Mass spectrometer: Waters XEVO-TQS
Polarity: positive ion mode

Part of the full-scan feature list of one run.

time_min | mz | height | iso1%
5.33 | 73.549 | 3.2e6 | -
5.33 | 183.316 | 3.1e6 | -
5.33 | 171.277 | 2.8e6 | -
5.33 | 181.908 | 2.7e6 | -
5.33 | 182.740 | 2.6e6 | -
5.35 | 199.966 | 6.4e6 | -
5.35 | 124.912 | 4.5e6 | -
5.35 | 165.642 | 3.5e6 | -
5.35 | 166.282 | 3.2e6 | -
5.35 | 125.681 | 3.1e6 | -
5.35 | 141.050 | 2.7e6 | -
5.35 | 121.134 | 2.5e6 | -
5.36 | 183.573 | 5.8e6 | -
5.36 | 115.946 | 4.5e6 | -
5.36 | 140.922 | 4.0e6 | -
5.36 | 124.720 | 4.0e6 | -
5.36 | 124.592 | 3.7e6 | -
5.36 | 166.794 | 3.2e6 | -
5.36 | 55.616 | 3.1e6 | -
5.36 | 181.651 | 2.6e6 | -
5.36 | 99.935 | 2.2e6 | -
5.38 | 200.286 | 6.6e6 | -
5.38 | 199.902 | 6.3e6 | -
5.38 | 199.838 | 6.3e6 | -
5.38 | 141.691 | 4.7e6 | -
5.38 | 184.981 | 3.8e6 | -
5.38 | 141.307 | 3.2e6 | -
5.38 | 185.046 | 3.2e6 | -
5.38 | 200.479 | 3.1e6 | -
5.38 | 181.972 | 2.7e6 | -
5.38 | 126.065 | 2.6e6 | -
5.38 | 183.252 | 2.4e6 | -
5.40 | 199.774 | 7.4e6 | -
5.40 | 111.463 | 5.6e6 | -
5.40 | 199.710 | 5.2e6 | -
5.40 | 139.193 | 4.4e6 | -
5.40 | 157.317 | 4.3e6 | -
5.40 | 85.205 | 3.2e6 | -
5.40 | 279.434 | 3.1e6 | -
5.40 | 125.937 | 3.0e6 | -
